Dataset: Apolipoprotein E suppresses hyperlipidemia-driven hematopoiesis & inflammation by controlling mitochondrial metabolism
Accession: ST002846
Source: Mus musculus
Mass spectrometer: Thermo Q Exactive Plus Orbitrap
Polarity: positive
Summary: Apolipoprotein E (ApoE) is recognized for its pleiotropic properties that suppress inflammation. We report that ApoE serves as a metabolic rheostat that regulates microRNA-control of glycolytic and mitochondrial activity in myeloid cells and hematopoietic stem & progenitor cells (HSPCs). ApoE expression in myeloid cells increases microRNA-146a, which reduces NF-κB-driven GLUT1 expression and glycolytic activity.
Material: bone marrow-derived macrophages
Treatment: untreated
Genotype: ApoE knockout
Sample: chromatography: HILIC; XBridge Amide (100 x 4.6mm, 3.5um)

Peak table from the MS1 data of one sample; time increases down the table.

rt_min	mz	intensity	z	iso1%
8.77	253.067	7.0e4	-	-
8.77	386.123	6.7e4	-	-
8.77	395.023	6.5e4	-	-
8.77	129.065	6.1e4	-	-
8.77	262.201	5.1e4	-	-
8.80	108.011	8.7e5	-	-
8.80	118.123	8.1e5	-	-
8.80	127.019	7.3e5	-	-
8.80	123.055	5.1e5	-	-
8.80	130.050	3.5e5	-	-
8.80	174.123	2.9e5	-	-
8.80	789.047	2.5e5	-	-
8.80	648.061	2.3e5	-	-
8.80	287.048	1.3e5	-	-
8.80	751.092	1.2e5	-	-
8.80	157.097	1.0e5	-	-
8.80	167.041	1.0e5	-	-
8.80	447.346	8.4e4	-	-
8.80	83.063	7.6e4	-	-
8.80	686.014	7.5e4	-	-
8.80	332.110	7.0e4	-	-
8.80	66.034	6.4e4	-	-
8.83	126.028	7.0e5	-	-
8.83	70.065	4.0e5	-	-
8.83	664.035	3.9e5	-	-
8.83	126.038	3.8e5	-	-
8.83	126.004	3.7e5	-	-
8.83	125.971	2.8e5	-	-
8.83	185.059	2.7e5	-	-
8.83	241.085	2.3e5	-	-
8.83	561.003	1.8e5	-	-
8.83	141.065	1.5e5	-	-
8.83	251.050	1.3e5	-	-
8.83	143.043	1.2e5	-	-
8.83	164.977	1.2e5	-	-
8.83	80.964	1.2e5	-	-
8.83	666.031	1.1e5	-	-
8.83	128.013	8.2e4	-	-
8.83	437.985	8.0e4	-	-
8.83	160.108	7.7e4	-	-
8.83	326.939	7.7e4	-	-
8.83	228.232	6.1e4	-	-
8.83	147.076	5.1e4	-	-
8.85	204.134	8.6e5	-	-
8.85	310.974	6.1e5	-	-
8.85	189.987	5.0e5	-	-
8.85	288.992	4.0e5	-	-
8.85	435.989	3.9e5	-	-
8.85	576.976	3.7e5	-	-
8.85	126.033	1.8e5	-	-
8.85	701.989	1.8e5	-	-
8.85	126.061	1.2e5	-	-
8.85	312.970	8.5e4	-	-
8.85	314.110	8.3e4	-	-
8.88	451.962	8.9e5	-	-
8.88	348.929	8.0e5	-	-
8.88	375.098	6.8e5	1	15
8.88	489.918	5.1e5	-	-
8.88	402.097	3.8e5	-	-
8.88	304.061	3.5e5	-	-
8.88	328.945	2.8e5	-	-
8.88	331.061	2.7e5	-	-
8.88	446.135	2.6e5	-	-
8.88	453.959	2.5e5	-	-
8.88	473.945	2.2e5	-	-
8.88	207.960	2.1e5	-	-
8.88	163.970	1.8e5	-	-
8.88	350.110	1.7e5	-	-
8.88	79.987	1.7e5	-	-
8.88	261.946	1.5e5	-	-
8.88	473.135	1.4e5	-	-
8.88	267.962	1.2e5	-	-
8.88	346.071	1.1e5	-	-
8.88	302.972	9.5e4	-	-
8.88	262.978	9.2e4	-	-
8.88	360.087	9.1e4	-	-
8.88	167.972	8.3e4	-	-
8.88	318.076	8.0e4	-	-
8.91	366.901	6.7e5	-	-
8.91	303.938	2.1e5	-	-
8.91	176.008	2.0e5	-	-
8.91	359.922	1.6e5	-	-
8.91	202.932	1.4e5	-	-
8.91	186.053	7.0e4	-	-
8.91	409.182	5.9e4	-	-
8.94	191.982	1.1e6	-	-
8.94	237.979	7.2e5	-	-
8.94	381.913	6.9e5	-	-
8.94	275.866	5.7e5	-	-
8.94	479.890	3.4e5	-	-
8.94	277.863	3.2e5	-	-
8.94	373.843	2.5e5	-	-
8.94	313.106	1.8e5	-	-
8.94	193.980	1.4e5	-	-
8.94	312.902	1.1e5	-	-
8.94	82.991	9.6e4	-	-
8.94	219.185	6.2e4	-	-
8.97	136.934	1.1e6	-	-
8.97	294.929	1.0e6	-	-
8.97	495.864	8.4e5	-	-
